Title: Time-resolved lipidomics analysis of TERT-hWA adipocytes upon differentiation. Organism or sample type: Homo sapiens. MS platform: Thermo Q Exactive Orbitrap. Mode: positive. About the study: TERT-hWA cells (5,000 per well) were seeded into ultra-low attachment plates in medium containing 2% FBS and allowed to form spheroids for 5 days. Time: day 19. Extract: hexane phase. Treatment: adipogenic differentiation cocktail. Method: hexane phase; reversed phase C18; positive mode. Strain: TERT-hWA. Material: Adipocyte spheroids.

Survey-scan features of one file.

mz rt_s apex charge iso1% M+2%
741.6008 979 5.0e6 1 49 14
764.6764 979 1.6e6 1 53 19
757.5750 982 1.4e6 1 48 15
684.6150 987 6.7e6 1 46 12
713.6443 987 6.1e5 1 28 -
689.5702 990 3.7e6 1 45 11
705.5443 990 1.0e6 1 46 14
724.6464 1001 1.4e6 1 48 14
729.6017 1001 1.1e6 1 53 11
745.5757 1001 3.4e5 1 46 -
897.7529 1012 7.2e5 1 58 -
892.7970 1012 6.8e5 1 60 -
871.7367 1017 2.3e6 1 56 18
866.7813 1017 2.0e6 1 58 19
1054.2989 1017 1.3e6 1 101 96
931.6223 1017 8.3e5 1 66 26
954.6981 1017 6.6e5 1 69 26
947.5965 1017 5.1e5 1 58 -
887.7112 1017 4.3e5 1 58 25
926.6670 1020 1.6e6 1 65 23
894.8108 1020 5.2e5 1 58 12
838.7498 1020 4.9e5 1 55 -
843.7046 1020 4.5e5 1 50 -
790.6928 1025 2.4e7 1 56 20
795.6477 1025 1.2e7 1 55 16
818.7236 1025 3.3e6 1 60 18
811.6217 1025 3.2e6 1 56 21
840.7651 1025 6.5e5 1 56 17
845.7201 1025 5.4e5 1 52 16
804.7078 1025 3.2e5 1 53 -
874.7872 1025 3.0e5 1 51 -
864.7660 1030 1.2e6 - - -
890.7817 1030 4.6e5 1 65 -
895.7371 1030 4.2e5 1 58 -
866.7238 1030 3.9e5 1 52 -
764.6773 1033 1.7e7 1 53 20
785.6065 1033 2.2e6 1 51 20
793.7097 1033 1.4e6 1 30 7
738.6619 1036 1.1e7 1 48 13
769.6325 1036 8.2e6 1 52 14
743.6171 1036 5.0e6 1 50 13
759.5910 1036 1.2e6 1 48 18
840.7081 1038 3.7e5 1 52 -
816.7085 1041 1.6e6 1 56 -
821.6639 1044 9.5e5 1 53 -
880.7188 1046 3.4e5 1 77 -
712.6463 1049 2.2e6 1 48 13
717.6016 1049 1.2e6 1 47 13
892.7402 1049 6.7e5 1 60 -
897.6956 1049 4.5e5 1 66 23
733.5758 1049 3.1e5 1 45 -
804.7089 1057 4.1e5 1 57 -
809.6644 1057 3.1e5 1 53 -
866.7246 1060 5.4e5 1 59 -
871.6800 1060 4.7e5 1 61 -
1128.3185 1062 1.3e6 1 109 106
778.6933 1062 5.1e5 1 58 22
783.6487 1062 4.0e5 1 56 -
413.2669 1065 1.9e6 1 26 4
301.1414 1065 1.2e6 1 18 -
335.1257 1065 5.3e5 1 22 -
752.6776 1068 5.2e5 1 53 18
757.6330 1068 4.5e5 1 51 -
894.7549 1073 6.6e5 - - -
899.7109 1073 5.5e5 1 66 -
873.6950 1076 1.1e6 1 57 21
899.7677 1076 4.8e5 1 56 -
894.8105 1076 4.1e5 1 56 -
889.6693 1076 4.0e5 1 62 -
847.6803 1079 5.7e5 1 59 -
823.6779 1084 2.6e7 1 58 17
839.6516 1084 5.9e6 1 54 19
832.7383 1084 1.2e6 1 57 -
874.7865 1084 7.3e5 1 49 -
868.7929 1084 3.4e5 1 41 -
866.7797 1084 3.2e5 1 56 -
818.7233 1087 1.4e8 1 57 18
846.7534 1087 1.1e7 1 59 19
842.7227 1087 1.8e6 1 53 -
902.8162 1087 1.5e6 1 62 20
891.6663 1087 8.6e5 1 53 18
888.8010 1087 8.2e5 1 60 17
547.4721 1087 8.1e5 1 35 -
860.7709 1087 5.0e5 1 65 -
881.6349 1087 3.2e5 - - -
892.7953 1089 4.7e5 1 74 -
895.7574 1092 4.0e5 - - -
821.7381 1095 7.2e6 1 30 7
862.7846 1095 9.7e5 1 63 18
792.6473 1095 8.2e5 1 55 21
849.7700 1095 5.3e5 - - -
792.7079 1098 2.0e8 1 54 16
797.6624 1098 2.5e7 1 55 16
813.6364 1098 4.7e6 1 54 20
876.8007 1098 1.7e6 1 61 20
865.6477 1098 1.1e6 1 55 19
521.4566 1098 8.4e5 1 35 -
834.7533 1098 6.4e5 1 54 -
549.4874 1098 5.1e5 1 37 -
519.4407 1098 4.7e5 1 38 -
855.6200 1098 3.4e5 1 58 41
766.6926 1100 4.5e7 1 53 15
844.7382 1100 9.4e6 1 57 -
868.7385 1100 3.6e6 1 67 -
850.7845 1100 5.7e5 1 47 -
771.6479 1103 8.1e6 1 53 14
787.6220 1103 1.5e6 1 50 20
873.6942 1103 7.1e5 1 61 -
740.6770 1106 3.3e6 1 49 13
745.6325 1111 9.7e5 1 52 14
920.7710 1111 5.6e5 1 65 -
849.6944 1117 2.0e6 1 58 -
832.7394 1117 1.8e6 1 57 -
837.6947 1117 8.4e5 1 53 15
865.6693 1119 6.1e5 1 59 -
894.7552 1122 4.2e6 1 65 -
899.7105 1122 2.5e6 1 65 -
915.6845 1122 1.1e6 1 59 -
556.8603 1122 3.5e5 - - -
806.7242 1125 3.1e6 1 56 16
811.6795 1127 1.8e6 1 55 14
430.9144 1127 9.7e5 1 8 -
420.8852 1127 6.0e5 - - -
827.6536 1127 5.0e5 1 55 21
488.8729 1127 4.5e5 - - -
413.2666 1130 1.7e6 1 24 4
362.9266 1130 1.1e6 1 6 -
301.1412 1130 1.1e6 1 19 -
294.9392 1130 6.5e5 - - -
566.8895 1130 4.3e5 - - -
780.7089 1133 7.8e5 1 52 15
785.6640 1133 4.7e5 1 53 15
569.4339 1133 3.6e5 1 40 -
383.2042 1133 3.0e5 1 21 -
498.9020 1135 6.4e5 - - -
352.8979 1135 5.8e5 - - -
335.1255 1135 5.0e5 1 22 -
927.7420 1135 3.3e5 1 63 -
901.7253 1141 2.1e6 1 63 23
917.7001 1141 6.6e5 1 62 -
875.7096 1143 2.2e6 1 59 -
924.7978 1143 5.8e5 1 61 24
891.6830 1143 5.5e5 1 69 -
851.7090 1146 2.4e7 1 58 18
870.7533 1146 1.0e7 1 62 -
874.7843 1146 8.6e6 1 62 20
896.7693 1146 7.4e6 1 65 28
867.6828 1146 4.8e6 1 57 21
919.6967 1146 9.1e5 1 55 22
902.8161 1146 7.2e5 1 67 -
846.7544 1149 1.5e8 1 59 19
930.8479 1149 1.7e6 1 62 19
916.8324 1149 9.5e5 1 55 19
860.7683 1149 9.3e5 - - -
575.5032 1149 6.0e5 1 40 -
888.8018 1149 5.4e5 1 57 -
909.6682 1149 3.2e5 - - -
825.6930 1157 3.4e7 1 59 16
849.7689 1157 1.0e7 1 28 6
820.6590 1157 5.6e6 1 59 17
841.6669 1157 5.0e6 1 53 22
820.6771 1157 4.3e6 1 70 -
904.8315 1157 3.5e6 1 71 21
820.6357 1157 1.8e6 1 58 -
803.7105 1157 1.1e6 1 49 27
877.8038 1157 1.0e6 - - -
862.7835 1157 1.0e6 1 52 -
922.7840 1157 6.0e5 1 75 -
961.6621 1157 4.9e5 1 84 -
936.8188 1157 4.5e5 1 48 -
821.8693 1157 4.1e5 - - -
910.6685 1157 3.2e5 1 51 -
820.7393 1159 7.4e8 1 56 17
549.4880 1159 3.9e6 1 37 7
893.6802 1159 2.6e6 1 63 22
547.4722 1159 2.4e6 1 40 -
890.8178 1159 2.1e6 1 55 21
251.1856 1159 8.9e5 - - -
883.6542 1159 7.3e5 1 61 49
1029.6595 1159 5.7e5 1 59 -
350.3267 1159 3.9e5 - - -
872.7689 1162 7.1e6 1 61 -
794.6470 1165 1.6e6 - - -
523.4728 1165 9.8e5 - - -
859.7611 1165 3.1e5 - - -
794.7240 1168 2.2e8 1 54 15
878.8164 1168 1.7e6 1 53 25
521.4566 1168 1.4e6 1 35 -
867.6667 1168 9.4e5 - - -
864.8027 1168 9.2e5 1 50 -
857.6376 1168 3.2e5 1 56 -
308.2798 1168 3.1e5 - - -
799.6787 1170 1.5e7 1 55 16
815.6529 1170 2.3e6 1 50 19
794.7845 1170 8.0e5 1 65 -
768.7082 1176 1.8e7 1 51 15
773.6636 1178 2.4e6 1 53 16
860.7690 1178 2.3e6 1 60 -
853.7166 1178 9.6e5 - - -
789.6365 1178 3.9e5 1 50 -
